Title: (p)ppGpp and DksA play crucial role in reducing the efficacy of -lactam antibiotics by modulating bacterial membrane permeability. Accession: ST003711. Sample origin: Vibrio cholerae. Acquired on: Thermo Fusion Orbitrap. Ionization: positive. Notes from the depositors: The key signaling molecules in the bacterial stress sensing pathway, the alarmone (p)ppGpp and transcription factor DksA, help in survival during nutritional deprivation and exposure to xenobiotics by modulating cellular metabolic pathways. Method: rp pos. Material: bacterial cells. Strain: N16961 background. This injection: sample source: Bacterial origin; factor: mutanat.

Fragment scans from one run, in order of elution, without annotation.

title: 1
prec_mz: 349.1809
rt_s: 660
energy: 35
x: [74.0966,83.9986,102.0476,102.9569,130.9788,169.9758,176.9849,309.7628,316.1869,349.1818]
I: [85,35,42,37,35,37,58,35,34,100]

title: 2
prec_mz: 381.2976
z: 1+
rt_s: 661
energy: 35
x: [381.2991]
I: [100]

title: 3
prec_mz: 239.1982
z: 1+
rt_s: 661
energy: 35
x: [57.0702,81.1028,88.9794,89.0599,95.0859,99.1265,109.9499,114.8909,129.9877,136.1400,233.2087,239.1988]
I: [15,14,16,21,16,14,14,14,16,15,15,100]

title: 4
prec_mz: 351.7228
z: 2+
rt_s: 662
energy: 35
x: [51.8944,60.7706,63.0647,67.3485,74.0967,85.0749,85.6296,136.9314,154.9423,157.5945,172.9527,210.9681,242.6170,310.0657,338.0238,362.5921,449.1992,533.3102]
I: [20,22,23,20,38,22,21,95,47,21,42,56,22,26,20,24,100,23]

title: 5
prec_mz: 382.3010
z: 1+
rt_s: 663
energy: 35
x: [381.2989,382.3024]
I: [16,100]

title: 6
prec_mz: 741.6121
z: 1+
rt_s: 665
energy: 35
x: [381.2990,382.3025,383.3051]
I: [71,100,54]

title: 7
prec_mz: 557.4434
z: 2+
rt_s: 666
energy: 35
x: [112.0286,131.0021,223.0497,245.1595,323.2269,341.2376,378.2905,378.7922,415.2746]
I: [9,4,7,18,10,11,100,32,7]

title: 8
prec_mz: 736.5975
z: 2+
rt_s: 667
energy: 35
x: [112.0286,223.0495,245.1594,323.2269,341.2375,378.2904,378.7921,415.2746,547.4742,557.4448,557.9469]
I: [8,5,14,8,8,100,29,5,5,13,6]

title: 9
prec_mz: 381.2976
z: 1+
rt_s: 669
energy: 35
x: [381.2990]
I: [100]

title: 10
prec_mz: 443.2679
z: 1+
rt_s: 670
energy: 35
x: [56.9650,112.9913,323.2268,341.2375,355.2533,359.2479,397.2640,443.2698]
I: [7,4,78,100,11,8,23,27]

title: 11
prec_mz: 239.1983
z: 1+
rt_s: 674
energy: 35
x: [66.0397,172.0950,215.9391,231.2417,235.0264,239.1987]
I: [14,10,11,10,11,100]

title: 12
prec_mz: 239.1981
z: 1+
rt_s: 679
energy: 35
x: [79.0543,89.0601,123.8542,141.8554,142.0355,209.0024,230.1426,239.1991]
I: [12,20,11,10,10,10,13,100]

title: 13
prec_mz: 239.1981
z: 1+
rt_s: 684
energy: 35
x: [67.0647,71.0518,150.9168,231.2427,239.1989]
I: [10,10,9,12,100]

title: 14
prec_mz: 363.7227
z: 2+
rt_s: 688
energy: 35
x: [136.9317,154.9422,172.9527,179.9735,192.9582,197.9847,210.9684,228.9796,293.1792,311.1901,429.1730,430.1767,447.1836,448.1868,461.1990]
I: [26,19,6,5,12,9,22,9,7,7,49,8,100,20,8]

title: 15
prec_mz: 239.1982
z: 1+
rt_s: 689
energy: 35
x: [57.0700,67.0547,71.0859,95.0859,135.0201,239.1988]
I: [17,14,12,23,11,100]

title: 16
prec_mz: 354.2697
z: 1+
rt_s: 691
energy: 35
x: [76.9540,145.8406,150.8185,245.1433,272.7323,305.0205,354.2707]
I: [5,6,5,5,6,9,100]

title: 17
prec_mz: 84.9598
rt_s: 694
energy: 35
x: [51.9324,55.0255,56.0603,72.0343]
I: [73,100,93,90]

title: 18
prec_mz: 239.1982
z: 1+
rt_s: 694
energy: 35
x: [56.0228,57.0701,69.0703,86.0005,141.8855,188.1551,232.2642,239.1992]
I: [11,10,10,12,10,11,11,100]

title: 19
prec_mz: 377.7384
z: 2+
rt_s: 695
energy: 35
x: [136.9316,154.9422,172.9528,179.9738,192.9580,197.9845,210.9685,228.9794,321.2113,339.2223,401.1778,429.1728,447.1837,457.2044,458.2077,475.2150,476.2184,489.2303]
I: [26,20,9,5,15,8,22,7,14,6,6,10,14,56,11,100,23,9]

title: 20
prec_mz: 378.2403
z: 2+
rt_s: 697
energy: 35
x: [136.9317,154.9423,172.9529,179.9741,192.9580,197.9846,210.9687,228.9794,321.2113,339.2220,401.1778,429.1730,447.1835,457.2044,458.2077,459.2169,475.2151,476.2186,477.2299,489.2307]
I: [32,26,10,5,16,9,28,8,13,6,5,10,14,58,14,5,100,25,13,8]

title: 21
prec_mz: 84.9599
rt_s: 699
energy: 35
x: [56.9247,72.8801,78.9242]
I: [91,99,100]

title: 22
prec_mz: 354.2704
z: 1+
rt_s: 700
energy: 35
x: [353.2677,354.2713]
I: [13,100]

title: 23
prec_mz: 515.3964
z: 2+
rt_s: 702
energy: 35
x: [112.0286,131.0021,223.0497,231.1438,295.1956,313.2062,350.2592,350.7609,387.2433]
I: [10,6,7,18,8,10,100,31,10]

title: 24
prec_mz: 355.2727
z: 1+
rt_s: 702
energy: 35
x: [57.0702,172.1027,213.7896,217.8384,243.1857,289.0599,327.6590,355.2734]
I: [1,1,1,1,1,1,1,100]

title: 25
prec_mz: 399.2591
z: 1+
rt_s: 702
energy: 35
x: [133.0351,143.0196,161.0301,315.2387,333.2495,399.2606]
I: [26,5,100,4,4,41]

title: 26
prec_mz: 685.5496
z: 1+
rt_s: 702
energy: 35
x: [353.2676,354.2711,355.2736]
I: [73,100,54]

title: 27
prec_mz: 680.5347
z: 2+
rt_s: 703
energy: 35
x: [112.0286,223.0497,231.1439,313.2063,350.2593,350.7610,387.2434,515.3985,515.8998]
I: [7,6,14,7,100,26,8,14,7]

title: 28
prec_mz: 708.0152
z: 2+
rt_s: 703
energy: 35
x: [179.9739,192.9580,197.9848,210.9688,377.7399,429.1734,447.1837,457.2044,458.2083,475.2151,476.2184,489.2307,510.2522,542.8791,543.3807,575.5057,711.4302,787.4828]
I: [5,5,4,6,12,9,10,48,6,78,10,5,16,100,48,11,11,10]

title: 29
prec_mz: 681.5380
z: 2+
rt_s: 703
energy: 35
x: [112.0286,131.0021,223.0497,231.1438,231.6455,295.1956,313.2061,350.2592,350.7609,351.2622,351.7632,387.2433,388.2466,515.3986,515.8997,516.4006]
I: [11,7,10,17,9,8,10,88,100,34,4,10,4,6,15,9]

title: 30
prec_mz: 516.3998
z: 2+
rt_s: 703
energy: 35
x: [71.0859,85.1016,95.0860,112.0286,131.0021,143.0166,149.0126,223.0496,231.1437,231.6454,295.1954,313.2062,313.2747,314.2095,350.2590,350.7608,351.2620,351.7629,387.2431,388.2467]
I: [7,5,5,17,11,5,4,12,18,14,10,16,4,6,83,100,41,6,12,5]

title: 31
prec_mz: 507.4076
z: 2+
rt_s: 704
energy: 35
x: [71.0859,85.1016,95.0860,104.0399,207.0721,223.1549,313.2747,315.2398,333.2494,342.2703,342.7717,371.2656,372.2679]
I: [6,5,7,7,13,11,6,4,4,100,35,55,11]

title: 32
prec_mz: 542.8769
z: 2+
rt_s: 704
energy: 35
x: [136.9317,154.9423,179.9740,192.9581,197.9845,210.9687,321.2119,377.7399,378.2414,401.1774,429.1728,447.1836,457.2043,458.2077,475.2150,476.2183,489.2308,510.2521,542.8790,575.5057,711.4301,712.4345,759.4533,787.4830,788.4849]
I: [9,8,5,9,8,12,7,24,8,6,13,14,59,9,100,16,6,21,23,13,23,9,6,15,5]

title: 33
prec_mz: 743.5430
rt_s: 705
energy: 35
x: [195.0035,301.1420,413.2676]
I: [22,7,100]

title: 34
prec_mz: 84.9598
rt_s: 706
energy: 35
x: [50.2028,62.7052]
I: [96,100]

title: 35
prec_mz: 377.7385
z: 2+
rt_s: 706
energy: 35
x: [136.9316,154.9422,172.9528,179.9736,192.9580,197.9844,210.9685,228.9792,321.2111,339.2216,401.1781,429.1726,447.1834,457.2043,458.2077,475.2149,476.2183,489.2305]
I: [27,21,10,4,14,7,24,8,13,7,7,9,11,58,12,100,23,8]

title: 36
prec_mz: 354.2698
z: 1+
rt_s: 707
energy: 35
x: [75.8828,354.2710]
I: [1,100]

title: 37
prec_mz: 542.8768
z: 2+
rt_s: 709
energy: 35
x: [51.0041,58.8607,71.0857,85.9365,89.0600,91.0546,136.9313,154.9424,161.5579,173.6402,179.9733,195.1781,197.9851,210.9687,270.5366,339.1143,377.7394,378.2408,401.1811,429.1729,447.1843,449.1986,457.2049,458.2091,475.2148,475.2514,476.2183,510.2512,542.8801,558.3508,575.5062,711.4282,712.4379,787.4835,788.4880,976.7256]
I: [6,6,6,6,7,6,8,8,7,6,7,6,9,10,6,6,17,10,7,14,14,7,61,10,100,8,16,19,13,6,18,30,8,19,8,6]

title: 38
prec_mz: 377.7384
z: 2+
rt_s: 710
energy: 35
x: [136.9317,154.9423,172.9529,179.9740,192.9581,197.9846,210.9686,228.9794,321.2114,339.2220,401.1782,429.1731,447.1839,457.2044,458.2079,475.2151,476.2184,489.2305]
I: [29,23,9,4,14,8,24,8,12,6,6,9,11,59,14,100,22,7]

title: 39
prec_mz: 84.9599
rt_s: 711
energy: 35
x: [51.6013,52.1420,56.9651,78.7887]
I: [68,74,100,78]

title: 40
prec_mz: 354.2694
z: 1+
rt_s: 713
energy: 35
x: [68.9063,95.0434,132.9223,139.1507,215.9666,267.1215,354.2706]
I: [10,10,10,10,9,10,100]
